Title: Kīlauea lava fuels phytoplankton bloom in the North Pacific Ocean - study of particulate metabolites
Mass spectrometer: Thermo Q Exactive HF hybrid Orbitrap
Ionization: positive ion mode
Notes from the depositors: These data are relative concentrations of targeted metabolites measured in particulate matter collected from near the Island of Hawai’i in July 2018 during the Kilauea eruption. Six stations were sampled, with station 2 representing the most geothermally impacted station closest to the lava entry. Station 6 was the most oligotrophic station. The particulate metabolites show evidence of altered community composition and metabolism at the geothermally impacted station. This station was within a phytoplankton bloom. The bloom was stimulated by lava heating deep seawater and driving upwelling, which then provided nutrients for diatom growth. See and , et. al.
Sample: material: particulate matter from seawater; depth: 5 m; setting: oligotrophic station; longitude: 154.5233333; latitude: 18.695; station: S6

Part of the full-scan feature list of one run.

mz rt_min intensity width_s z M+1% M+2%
180.5742 3.18 4.2e4 4 - - -
439.1014 3.18 3.8e4 5 - - -
171.1013 3.18 3.4e4 7 - - -
180.5738 3.20 3.2e4 5 - - -
214.1152 3.21 4.7e4 4 - - -
141.9834 3.22 7.3e4 4 - - -
183.9885 3.23 6.1e4 53 - - -
214.0636 3.25 3.6e4 8 - - -
289.1621 3.26 9.5e4 3 - - -
111.5221 3.26 5.0e4 6 - - -
141.9834 3.27 7.1e4 5 - - -
213.2837 3.27 3.4e4 26 - - -
393.1528 3.28 5.0e4 4 - - -
99.0141 3.28 6.7e4 6 - - -
334.1396 3.29 5.8e4 4 - - -
94.5460 3.31 1.3e5 11 - - -
199.9965 3.32 4.2e4 141 - - -
214.1147 3.32 4.0e4 3 - - -
99.0141 3.33 7.4e4 5 - - -
180.5746 3.33 4.4e4 10 - - -
172.9961 3.33 3.9e4 13 - - -
119.0857 3.33 3.6e4 21 - - -
141.9833 3.33 6.7e4 3 - - -
312.1288 3.35 5.8e4 4 - - -
116.0021 3.35 4.0e5 308 - - -
340.1602 3.35 3.6e4 4 - - -
273.1267 3.36 4.3e4 159 - - -
124.0413 3.37 3.3e5 10 - - -
94.5461 3.37 1.4e5 6 - - -
111.5219 3.37 3.7e4 3 - - -
214.0637 3.39 3.7e4 8 - - -
358.2084 3.40 3.3e4 3 - - -
141.9834 3.41 6.9e4 4 - - -
120.0238 3.42 8.4e5 11 - - -
111.5221 3.42 3.9e4 4 - - -
94.5460 3.43 1.4e5 4 - - -
216.0954 3.43 1.0e5 7 - - -
172.9962 3.43 3.9e4 8 - - -
185.1172 3.43 3.4e4 16 - - -
340.1601 3.45 4.3e4 4 - - -
312.1288 3.46 6.2e4 3 - - -
180.5745 3.46 4.6e4 6 - - -
94.5463 3.48 1.4e5 6 - - -
124.0413 3.49 3.5e5 4 - - -
99.0141 3.49 6.3e4 16 - - -
111.5218 3.50 4.4e4 3 - - -
214.1152 3.50 3.5e4 5 - - -
183.9885 3.50 5.7e4 29 - - -
216.0960 3.51 1.2e5 6 - - -
176.0134 3.52 2.1e5 308 - - -
433.5309 3.52 4.6e4 27 - - -
111.5221 3.54 4.0e4 4 - - -
141.9834 3.54 6.3e4 8 - - -
171.1012 3.54 3.6e4 5 - - -
180.5746 3.55 3.6e4 7 - - -
124.0413 3.56 3.1e5 7 - - -
111.5379 3.56 3.6e4 24 - - -
163.0389 3.57 1.1e5 5 - - -
418.5525 3.58 5.0e4 7 - - -
273.1671 3.58 8.3e4 8 - - -
251.1852 3.58 6.5e4 9 - - -
120.0238 3.59 7.5e5 2 - - -
135.0441 3.59 4.4e4 30 - - -
254.0699 3.60 4.3e4 5 - - -
148.0518 3.60 3.5e4 4 - - -
120.0238 3.61 7.2e5 5 - - -
172.9962 3.61 4.1e4 5 - - -
175.0964 3.61 3.3e4 4 - - -
111.5220 3.62 4.6e4 2 - - -
415.2537 3.63 3.2e5 4 1 19 -
437.2357 3.63 2.4e5 4 1 20 -
460.3116 3.63 1.8e5 4 1 24 -
94.5459 3.63 1.7e5 12 - - -
194.0593 3.64 3.5e4 63 - - -
124.0414 3.65 2.9e5 3 - - -
111.5217 3.65 3.5e4 3 - - -
180.5741 3.66 3.8e4 5 - - -
216.0962 3.66 1.2e5 27 - - -
111.0920 3.66 4.6e4 2 - - -
241.1045 3.67 6.6e4 3 - - -
180.5745 3.67 4.9e4 5 - - -
214.0638 3.68 3.6e4 15 - - -
433.0293 3.69 1.2e5 50 - - -
99.0141 3.69 5.6e4 7 - - -
120.0238 3.70 7.0e5 1 1 3 -
124.0413 3.70 3.1e5 6 - - -
158.0028 3.71 6.4e5 26 - - -
446.2597 3.71 1.3e5 3 1 20 -
111.5221 3.73 5.2e4 5 - - -
141.9834 3.73 6.4e4 12 - - -
239.0890 3.74 3.4e5 3 1 10 -
217.1070 3.74 7.9e5 4 1 13 -
173.0808 3.74 1.9e5 4 - - -
234.1336 3.74 1.8e5 3 1 13 -
262.1649 3.75 1.6e5 3 1 13 -
111.0443 3.75 4.7e4 6 - - -
155.0702 3.75 6.1e4 4 - - -
222.6288 3.75 4.8e4 24 - - -
159.9647 3.75 4.4e4 28 - - -
279.1703 3.76 9.5e4 3 - - -
